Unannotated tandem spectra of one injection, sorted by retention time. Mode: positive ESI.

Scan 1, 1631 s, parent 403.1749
  80.905: 5
  82.949: 4
  92.940: 4
  118.949: 100
  129.013: 24
  137.038: 7
  156.898: 9
  185.099: 10
  190.999: 4
  293.079: 3
  314.073: 4
  385.044: 5

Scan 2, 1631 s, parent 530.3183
  116.072: 32
  120.041: 19
  128.146: 8
  152.058: 45
  157.996: 29
  177.071: 13
  198.134: 7
  206.109: 7
  256.312: 11
  257.080: 26
  262.963: 12
  263.914: 12
  298.015: 13
  304.719: 8
  328.134: 100
  345.150: 81
  355.074: 17
  385.021: 6
  431.098: 9
  470.242: 12
  512.169: 19
  513.483: 7

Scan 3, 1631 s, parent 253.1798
  56.947: 14
  95.080: 23
  104.947: 100
  107.083: 21
  109.123: 37
  110.060: 34
  120.057: 74
  121.026: 21
  123.055: 26
  124.999: 19
  133.076: 22
  137.003: 42
  141.098: 14
  149.044: 31
  151.001: 17
  175.083: 17
  188.977: 17
  193.030: 20
  197.123: 16
  207.030: 23
  221.033: 47
  235.085: 40

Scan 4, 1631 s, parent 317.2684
  56.933: 23
  69.014: 57
  70.969: 40
  81.007: 70
  84.019: 21
  85.075: 43
  95.035: 22
  99.062: 25
  108.992: 100
  115.915: 30
  126.921: 21
  137.013: 27
  145.004: 18
  147.151: 27
  178.989: 24
  184.975: 19
  227.224: 19
  253.121: 19
  271.083: 24
  285.288: 26
  299.103: 23
  300.279: 30

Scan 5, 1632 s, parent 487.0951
  69.939: 14
  124.975: 15
  139.910: 100
  167.994: 32
  168.955: 22
  170.159: 15
  183.079: 16
  197.150: 13
  197.960: 18
  199.011: 14
  215.056: 94
  242.004: 15
  243.002: 77
  245.034: 30
  284.008: 11
  285.159: 12
  337.033: 11
  360.800: 17
  366.205: 13
  372.224: 13
  385.153: 13
  405.235: 16

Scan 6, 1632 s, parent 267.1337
  73.940: 100
  93.039: 15
  95.080: 16
  111.066: 15
  120.034: 82
  121.063: 18
  122.993: 30
  133.005: 22
  137.049: 25
  150.039: 14
  151.012: 27
  154.914: 39
  161.028: 24
  163.092: 14
  164.972: 15
  166.036: 34
  193.034: 31
  207.009: 26
  211.047: 22
  221.120: 21
  235.106: 40
  249.079: 23

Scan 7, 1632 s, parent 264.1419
  70.009: 19
  71.032: 8
  116.015: 77
  116.987: 48
  120.012: 80
  121.003: 100

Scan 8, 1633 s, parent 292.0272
  251.979: 3
  271.959: 34
  289.979: 100

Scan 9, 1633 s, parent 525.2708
  115.965: 69
  120.036: 43
  263.103: 100

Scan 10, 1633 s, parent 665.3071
  69.938: 4
  115.990: 91
  119.955: 44
  263.121: 100
  263.841: 3
  342.195: 3
  366.707: 3

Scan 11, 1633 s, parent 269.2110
  66.930: 40
  80.912: 75
  82.945: 55
  85.012: 87
  93.002: 46
  95.087: 95
  97.131: 60
  106.955: 44
  109.088: 88
  112.983: 68
  121.028: 76
  122.966: 100
  125.070: 40
  133.019: 57
  135.098: 65
  137.012: 46
  148.984: 46
  151.061: 37
  152.993: 54
  191.064: 44
  223.158: 37
  236.837: 43

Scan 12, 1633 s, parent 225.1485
  66.934: 21
  80.996: 40
  82.946: 26
  93.012: 21
  95.103: 52
  105.020: 25
  107.010: 48
  109.066: 65
  111.004: 32
  118.976: 43
  120.995: 30
  123.066: 100
  132.999: 43
  137.027: 30
  149.003: 67
  151.108: 30
  161.044: 38
  165.007: 27
  179.013: 50
  182.969: 26
  193.016: 32
  207.024: 47

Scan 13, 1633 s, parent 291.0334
  259.019: 4
  270.979: 46
  273.263: 3
  288.983: 100

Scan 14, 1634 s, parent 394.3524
  68.997: 14
  70.927: 33
  85.067: 27
  86.977: 12
  89.028: 100
  107.097: 11
  116.860: 14
  133.002: 74
  151.180: 13
  177.027: 9
  195.054: 11
  231.111: 9
  259.194: 10
  263.195: 9
  271.190: 9
  285.282: 8
  298.999: 9
  329.977: 18
  344.407: 11
  359.071: 10
  362.241: 17
  376.220: 8

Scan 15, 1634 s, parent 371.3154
  56.950: 8
  71.015: 8
  82.918: 5
  88.979: 4
  91.120: 5
  99.995: 4
  101.073: 24
  111.062: 24
  128.976: 26
  139.045: 4
  143.033: 5
  146.916: 10
  180.963: 12
  181.890: 4
  191.110: 100
  203.109: 5
  212.993: 7
  237.991: 6
  268.206: 8
  284.953: 5
  310.015: 5
  327.046: 3

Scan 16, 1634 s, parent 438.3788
  70.948: 16
  84.956: 6
  88.952: 100
  116.040: 7
  123.130: 5
  130.999: 4
  133.041: 33
  164.915: 11
  176.940: 13
  199.250: 8
  220.949: 6
  227.248: 5
  239.079: 12
  257.899: 5
  262.963: 6
  270.078: 5
  279.163: 5
  282.321: 8
  300.100: 8
  333.291: 9
  406.213: 10
  420.067: 5

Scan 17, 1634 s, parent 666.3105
  69.988: 7
  96.985: 11
  116.060: 99
  116.983: 25
  120.094: 46
  121.074: 16
  173.918: 4
  209.195: 5
  235.078: 7
  244.052: 4
  263.025: 100
  264.142: 80
  278.214: 6
  288.014: 10
  296.043: 7
  311.916: 7
  321.294: 5
  325.067: 4
  350.066: 6
  411.183: 5
  438.156: 4
  540.521: 4

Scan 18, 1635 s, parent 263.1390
  70.094: 14
  116.122: 62
  120.004: 100

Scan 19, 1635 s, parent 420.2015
  68.879: 4
  80.907: 4
  110.985: 4
  118.970: 100
  128.966: 6
  137.043: 7
  265.017: 10
  283.070: 13

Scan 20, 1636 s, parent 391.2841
  71.043: 11
  148.870: 100

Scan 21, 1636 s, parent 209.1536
  68.996: 20
  81.036: 22
  93.057: 56
  94.976: 39
  97.045: 24
  104.995: 27
  106.983: 100
  109.137: 67
  121.006: 72
  123.116: 47
  124.950: 23
  131.012: 22
  133.088: 45
  134.994: 47
  137.003: 63
  139.036: 23
  147.106: 28
  149.095: 67
  151.040: 53
  153.057: 24
  163.037: 26
  191.039: 23

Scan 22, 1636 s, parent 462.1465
  72.967: 11
  116.022: 5
  149.020: 21
  166.991: 16
  222.961: 4
  225.097: 9
  226.791: 4
  242.017: 4
  263.168: 5
  325.073: 9
  339.195: 3
  340.901: 60
  342.839: 4
  355.113: 4
  358.174: 5
  358.888: 100
  363.998: 4
  368.080: 5
  372.899: 5
  381.253: 3
  429.084: 4
  430.068: 3

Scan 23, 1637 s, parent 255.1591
  56.939: 28
  82.914: 23
  94.953: 33
  107.026: 29
  109.098: 70
  111.003: 25
  121.101: 50
  123.029: 49
  132.921: 29
  135.016: 52
  136.987: 41
  138.920: 49
  149.076: 38
  151.088: 45
  163.086: 24
  167.086: 27
  177.051: 45
  191.109: 23
  195.008: 100
  209.064: 36
  223.075: 57
  224.996: 100

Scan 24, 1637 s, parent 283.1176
  56.927: 8
  68.880: 8
  80.922: 9
  83.044: 9
  85.003: 11
  93.073: 8
  95.030: 10
  107.090: 13
  109.060: 13
  111.015: 9
  118.917: 100
  121.037: 12
  123.090: 11
  135.017: 9
  149.081: 9
  159.061: 8
  187.237: 7
  190.973: 8
  218.855: 16
  223.116: 12
  251.033: 13
  265.216: 9

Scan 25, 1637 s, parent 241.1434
  68.959: 23
  80.966: 34
  93.042: 22
  98.979: 63
  100.957: 42
  105.026: 22
  107.102: 26
  109.042: 32
  119.017: 66
  121.086: 60
  123.011: 65
  125.067: 50
  135.110: 40
  138.965: 100
  147.101: 24
  149.033: 40
  159.040: 30
  162.992: 70
  165.021: 29
  177.047: 26
  195.008: 47
  223.086: 23

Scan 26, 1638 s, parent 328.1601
  102.993: 39
  109.076: 4
  136.991: 4
  139.078: 4
  146.997: 4
  149.173: 3
  151.104: 5
  195.116: 100
  255.048: 16

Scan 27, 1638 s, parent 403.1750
  81.030: 5
  83.002: 3
  111.057: 7
  118.978: 100
  127.967: 3
  128.972: 20
  136.973: 10
  138.940: 5
  140.935: 3
  156.896: 5
  185.003: 10
  191.065: 4
  229.121: 5
  293.119: 4
  311.204: 4
  371.117: 6

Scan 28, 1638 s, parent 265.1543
  68.992: 6
  70.034: 9
  71.064: 5
  71.947: 100
  109.053: 4
  116.027: 24
  117.057: 17
  117.990: 23
  120.014: 66
  121.090: 29
  121.950: 17
  137.013: 4
  149.000: 4
  150.956: 4
  166.027: 11
  176.995: 5
  187.137: 6
  201.048: 7
  205.044: 10
  219.158: 6
  232.893: 13
  247.291: 5

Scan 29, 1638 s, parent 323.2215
  80.958: 5
  111.013: 4
  122.983: 4
  125.067: 3
  137.021: 7
  139.007: 10
  147.093: 4
  149.087: 8
  151.037: 12
  167.094: 5
  175.092: 3
  191.132: 5
  194.976: 100
  234.934: 3
  254.995: 5
  263.194: 4
  278.039: 3
  279.002: 4
  291.178: 5
  305.212: 5
  308.956: 3

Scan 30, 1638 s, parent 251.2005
  56.996: 24
  66.882: 24
  80.923: 32
  82.969: 26
  95.017: 65
  104.954: 100
  107.096: 29
  109.109: 45
  123.041: 20
  133.036: 31
  137.109: 20
  141.053: 24
  145.004: 22
  148.981: 43
  162.839: 34
  186.881: 26
  191.059: 38
  205.118: 39
  215.132: 20
  219.031: 57
  233.147: 24
  234.068: 30

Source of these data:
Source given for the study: grassland soil
Instrument: Orbitrap Fusion
Study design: Water extract of grassland soil from a prairie biological station was analysed by LC-MS as a tutorial dataset.
Preparation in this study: Soil extracted with water; analysed by LC-MS on an Orbitrap Fusion.
Extract: water
Method: Orbitrap Fusion
Setting: prairie grassland
Material: soil
Dataset: Konza Prairie soil LCMS analysis
